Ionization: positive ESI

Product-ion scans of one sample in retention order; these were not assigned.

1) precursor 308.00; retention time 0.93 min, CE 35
25-100%: 201.99 244.02 265.88 280.00
5-25%: 174.99 208.10 209.09 245.12

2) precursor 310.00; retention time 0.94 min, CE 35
25-100%: 244.01 246.08 267.94 282.07
5-25%: 177.09 202.06 204.07 208.11 209.09 245.16 247.25
0-5%: 175.04 210.10 211.09

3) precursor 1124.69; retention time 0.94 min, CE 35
25-100%: 1065.63 1066.60
5-25%: 995.58 1105.67 1106.63
0-5%: 994.56 1038.68 1096.74

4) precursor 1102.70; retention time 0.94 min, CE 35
25-100%: 647.25 665.27 666.27 1084.60
5-25%: 339.22 485.29 486.29 607.44 648.36 892.35 971.45 989.45 1043.40 1044.32 1083.74
0-5%: 372.21 504.26 514.40 608.44 891.39 893.44 970.55

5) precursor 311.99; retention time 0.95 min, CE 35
25-100%: 246.01 248.11 269.92 284.01
5-25%: 177.05 203.95 206.07 211.19 247.06 283.32
0-5%: 209.08 210.16 242.12 249.13

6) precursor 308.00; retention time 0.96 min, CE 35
25-100%: 202.10 244.08 265.94 279.97
5-25%: 175.05 208.08 209.06 245.13
0-5%: 237.98

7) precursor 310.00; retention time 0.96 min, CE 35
25-100%: 244.08 246.04 267.93 282.04
5-25%: 202.04 204.09 209.11 245.19 247.12
0-5%: 177.05 208.07

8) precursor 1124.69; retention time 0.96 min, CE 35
25-100%: 1065.67 1066.65
5-25%: 994.65 995.62 1105.68 1106.67
0-5%: 1037.73 1038.70 1095.59 1096.66

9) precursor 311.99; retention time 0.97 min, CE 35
25-100%: 245.96 248.06 269.88 284.05
5-25%: 177.05 203.95 206.01 209.20 210.15 211.19 247.09 249.17 283.22
0-5%: 242.08

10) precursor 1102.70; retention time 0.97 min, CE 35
25-100%: 485.34 647.32 665.29 666.27 1084.49
5-25%: 339.27 486.34 504.39 607.25 608.34 648.42 891.46 892.42 893.30 971.56 1043.34 1044.52 1074.45 1083.44
0-5%: 536.30 875.31 970.62

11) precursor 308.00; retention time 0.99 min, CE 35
25-100%: 202.09 244.03 265.98 280.08
5-25%: 175.08 208.13 209.15 245.13
0-5%: 216.03 223.02

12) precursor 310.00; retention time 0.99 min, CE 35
25-100%: 244.02 246.08 267.91 282.02
5-25%: 177.11 202.11 203.97 208.14 209.17 245.17 247.16 281.34

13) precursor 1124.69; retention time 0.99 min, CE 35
25-100%: 1065.57 1066.60
5-25%: 995.64 1105.74 1106.67
0-5%: 994.63 1096.72

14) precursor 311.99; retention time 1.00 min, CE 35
25-100%: 246.04 248.04 269.98 284.08
5-25%: 177.13 203.95 206.08 210.07 247.09 283.16
0-5%: 179.04 182.06 208.10 209.16 211.14 249.07

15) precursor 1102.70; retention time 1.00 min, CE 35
25-100%: 647.29 665.29 666.32
5-25%: 339.17 485.33 486.29 607.26 648.29 891.47 892.37 1043.32 1044.35 1083.60 1084.62
0-5%: 504.21 536.34 745.36 970.45 971.58 1074.61

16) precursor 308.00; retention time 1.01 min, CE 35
25-100%: 202.14 244.07 265.96 279.99
5-25%: 175.08 208.13 209.18 245.17
0-5%: 180.13 238.06

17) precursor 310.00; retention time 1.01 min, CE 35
25-100%: 244.04 246.03 267.88 282.03
5-25%: 177.08 202.06 204.09 209.13 245.05 247.08
0-5%: 208.04 281.09

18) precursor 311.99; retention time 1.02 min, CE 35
25-100%: 246.05 248.07 269.94 283.96
5-25%: 177.11 203.95 206.08 210.13 211.10 245.31 247.08 283.02
0-5%: 209.16 249.15

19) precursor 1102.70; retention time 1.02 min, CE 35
25-100%: 647.24 665.33 666.29 1084.60
5-25%: 339.13 485.24 486.26 487.10 504.15 607.25 608.32 648.33 746.30 874.34 892.50 893.52 971.58 989.56 1043.68 1044.52 1074.56 1083.74

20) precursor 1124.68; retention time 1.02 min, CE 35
25-100%: 1065.66 1066.65 1106.61
5-25%: 994.68 995.63 1105.61
0-5%: 1037.67 1038.70 1096.58

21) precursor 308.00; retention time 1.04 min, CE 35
25-100%: 244.09 265.98 280.01
5-25%: 175.12 202.02 208.10 209.17 245.13
0-5%: 180.12

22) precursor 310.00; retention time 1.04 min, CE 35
25-100%: 244.08 246.04 268.02 282.04
5-25%: 177.06 202.05 204.04 208.21 209.21 245.32 247.17
0-5%: 210.06 240.12

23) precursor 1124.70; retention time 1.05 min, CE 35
25-100%: 1065.66 1066.62
5-25%: 994.60 995.68 1105.78 1106.70
0-5%: 1038.58

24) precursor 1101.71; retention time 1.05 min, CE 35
25-100%: 647.35 665.23 1083.56
5-25%: 485.31 486.29 504.31 607.35 891.43 892.36 1043.35
0-5%: 339.25 745.34 970.59 988.48 1073.59

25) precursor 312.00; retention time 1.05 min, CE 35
25-100%: 246.06 248.04 269.95 284.05
5-25%: 177.06 204.08 206.05 210.14 211.11 245.22 247.11 249.07 283.22
0-5%: 209.12 242.05

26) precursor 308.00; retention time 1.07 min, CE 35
25-100%: 202.07 244.04 266.00 280.00
5-25%: 175.05 208.12 209.19 245.04
0-5%: 180.18

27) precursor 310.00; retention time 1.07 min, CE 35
25-100%: 244.06 246.07 267.97 281.95
5-25%: 177.03 201.94 203.98 245.17 247.13
0-5%: 208.15 209.07 211.17

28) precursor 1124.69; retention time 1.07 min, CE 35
25-100%: 1065.70 1066.66 1106.65
5-25%: 994.60 995.66 1105.69
0-5%: 1037.70 1038.66 1095.67

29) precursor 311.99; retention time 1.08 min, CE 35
25-100%: 246.11 248.09 269.98 283.99
5-25%: 177.08 203.95 206.10 210.13 211.17 245.35 247.14 283.09
0-5%: 205.11 209.16 241.92 249.11 269.01

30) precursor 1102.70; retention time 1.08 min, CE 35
25-100%: 665.27 666.34 1084.59
5-25%: 339.26 485.31 486.26 607.30 647.31 648.38 891.40 892.47 1043.42 1044.38 1083.53
0-5%: 372.33 504.37 598.35 608.34 875.46 970.33 971.58 989.57

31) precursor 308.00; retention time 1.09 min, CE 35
25-100%: 202.02 244.11 265.96 280.00
5-25%: 175.13 208.10 209.18 245.16
0-5%: 180.19

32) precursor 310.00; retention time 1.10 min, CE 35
25-100%: 244.03 246.02 267.98 282.08
5-25%: 177.04 202.09 203.96 208.09 209.18 245.16 247.09
0-5%: 225.08

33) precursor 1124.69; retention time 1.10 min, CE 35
25-100%: 1065.66 1066.62
5-25%: 995.59 1105.86 1106.69
0-5%: 994.58 1096.78

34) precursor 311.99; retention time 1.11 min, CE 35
25-100%: 246.04 248.08 269.88 284.02
5-25%: 204.06 206.05 210.07 211.16 247.05 283.30
0-5%: 177.00 179.07 209.10 241.94 249.05

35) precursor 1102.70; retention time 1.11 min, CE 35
25-100%: 648.28 665.25 666.27 1084.59
5-25%: 339.18 391.34 485.21 486.28 607.28 608.33 647.28 745.20 891.50 892.36 893.38 1043.51 1044.56 1074.68 1083.67
0-5%: 504.31 971.45 989.47

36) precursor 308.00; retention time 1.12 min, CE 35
25-100%: 202.06 244.07 265.94 280.02
5-25%: 175.03 208.10 209.22 245.15
0-5%: 180.18 237.92

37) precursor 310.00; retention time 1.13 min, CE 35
25-100%: 244.04 246.11 267.96 282.02
5-25%: 176.99 201.93 204.06 209.15 245.18 247.17 281.31
0-5%: 175.04 208.13 211.20 240.02

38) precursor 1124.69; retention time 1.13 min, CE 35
25-100%: 1065.66 1066.64 1106.64
5-25%: 994.59 995.63 1105.66
0-5%: 1038.68 1096.62

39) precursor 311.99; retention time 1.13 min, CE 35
25-100%: 246.05 248.07 269.88 284.05
5-25%: 203.98 205.98 211.13 247.09 283.23
0-5%: 177.10 209.12 210.15 245.12 249.05

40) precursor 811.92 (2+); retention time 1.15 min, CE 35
25-100%: 680.44 736.81 737.52
5-25%: 666.20 666.97 681.44 722.93 728.19 788.33 789.04 794.11 802.18 1066.48 1164.50 1165.53 1166.60 1222.59
0-5%: 723.78 995.47 1065.50 1221.52 1223.56

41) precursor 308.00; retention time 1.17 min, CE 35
25-100%: 202.04 244.04 265.91 279.99
5-25%: 175.09 208.17 209.09 245.17
0-5%: 180.09 238.06

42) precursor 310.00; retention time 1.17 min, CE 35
25-100%: 244.02 246.06 267.93 282.07
5-25%: 202.05 204.05 209.13 245.24 247.13
0-5%: 177.12 208.07 210.10

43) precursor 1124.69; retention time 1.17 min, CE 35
25-100%: 1065.82 1066.70
5-25%: 995.61 1105.83 1106.71
0-5%: 1038.59 1096.70

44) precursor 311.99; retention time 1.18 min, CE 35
25-100%: 246.09 248.04 269.94 284.04
5-25%: 177.00 204.01 206.09 210.04 211.11 247.07 269.19 283.21
0-5%: 209.07 242.03 245.11 249.10

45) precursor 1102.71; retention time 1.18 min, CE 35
25-100%: 665.23 666.37
5-25%: 339.25 485.31 486.32 607.29 647.35 648.32 891.38 892.36 1043.41 1044.53 1083.57 1084.59
0-5%: 391.37 487.35 504.16 514.36 608.30 970.43 971.55 988.39

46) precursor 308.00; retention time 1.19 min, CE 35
25-100%: 244.05 265.97 280.01
5-25%: 175.11 202.09 208.09 209.08 245.17

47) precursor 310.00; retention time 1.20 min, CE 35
25-100%: 244.05 246.04 267.91 282.10
5-25%: 177.01 202.11 204.08 245.01 247.16
0-5%: 208.20 209.18

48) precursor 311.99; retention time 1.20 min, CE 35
25-100%: 246.09 248.05 270.02 283.97
5-25%: 177.10 203.91 206.10 211.14 245.48 247.08 249.10 283.09
0-5%: 209.14 210.06 269.15

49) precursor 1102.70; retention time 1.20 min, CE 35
25-100%: 647.25 665.32 666.30 1044.57 1084.70
5-25%: 339.17 485.31 486.29 487.22 607.27 608.33 648.29 891.35 892.42 893.47 971.40 1043.65 1074.55
0-5%: 504.35 515.34 633.32 1083.55

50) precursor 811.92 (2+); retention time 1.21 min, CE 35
25-100%: 680.26 736.86 737.59 788.56
5-25%: 666.56 681.04 722.82 723.56 793.73 802.20 1066.53 1164.53 1165.56 1166.53 1222.69
0-5%: 727.90 728.69 789.53 995.45 1065.51 1221.70 1223.64

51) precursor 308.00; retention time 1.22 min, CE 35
25-100%: 202.02 244.03 265.95 279.99
5-25%: 174.97 208.07 209.13 245.05
0-5%: 180.10 238.00

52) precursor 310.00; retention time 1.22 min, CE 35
25-100%: 244.06 246.05 267.92 282.04
5-25%: 176.91 201.99 204.02 245.22 247.10
0-5%: 208.05 209.11

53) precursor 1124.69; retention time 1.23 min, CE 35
25-100%: 1065.70 1066.65
5-25%: 994.57 995.63 1105.67 1106.66
0-5%: 1037.64 1038.69 1095.66 1096.66

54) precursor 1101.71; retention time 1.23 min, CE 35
25-100%: 665.33
5-25%: 339.23 485.27 486.30 607.23 647.29 891.29 892.41 1043.50 1083.67
0-5%: 504.16 514.28 632.42

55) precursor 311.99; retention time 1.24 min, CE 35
25-100%: 246.04 248.05 269.85 284.09
5-25%: 177.02 203.94 206.07 210.08 211.20 247.06 283.03
0-5%: 209.08 245.18 249.14

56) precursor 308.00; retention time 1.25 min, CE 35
25-100%: 202.06 244.06 266.05 280.04
5-25%: 175.10 208.09 209.16 245.14
0-5%: 238.02

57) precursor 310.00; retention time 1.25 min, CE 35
25-100%: 244.14 246.11 267.97 282.02
5-25%: 177.11 202.10 204.06 209.09 245.38 247.12
0-5%: 208.17 211.12 240.02

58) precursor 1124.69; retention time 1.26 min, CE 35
25-100%: 1065.70 1066.63 1106.67
5-25%: 994.61 995.68 1105.67
0-5%: 1037.68 1038.63 1095.61 1096.68

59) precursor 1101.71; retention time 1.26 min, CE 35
25-100%: 647.24 665.41 1083.63
5-25%: 339.38 485.28 486.26 504.34 607.30 664.78 891.46 892.34 970.50 988.53 1043.33
0-5%: 514.23 598.33 632.38 745.37 834.53 1073.44

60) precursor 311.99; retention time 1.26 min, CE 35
25-100%: 246.03 248.02 269.96 284.01
5-25%: 177.09 204.06 206.05 210.13 211.06 247.07 283.25
0-5%: 182.14 209.07 242.03 249.07
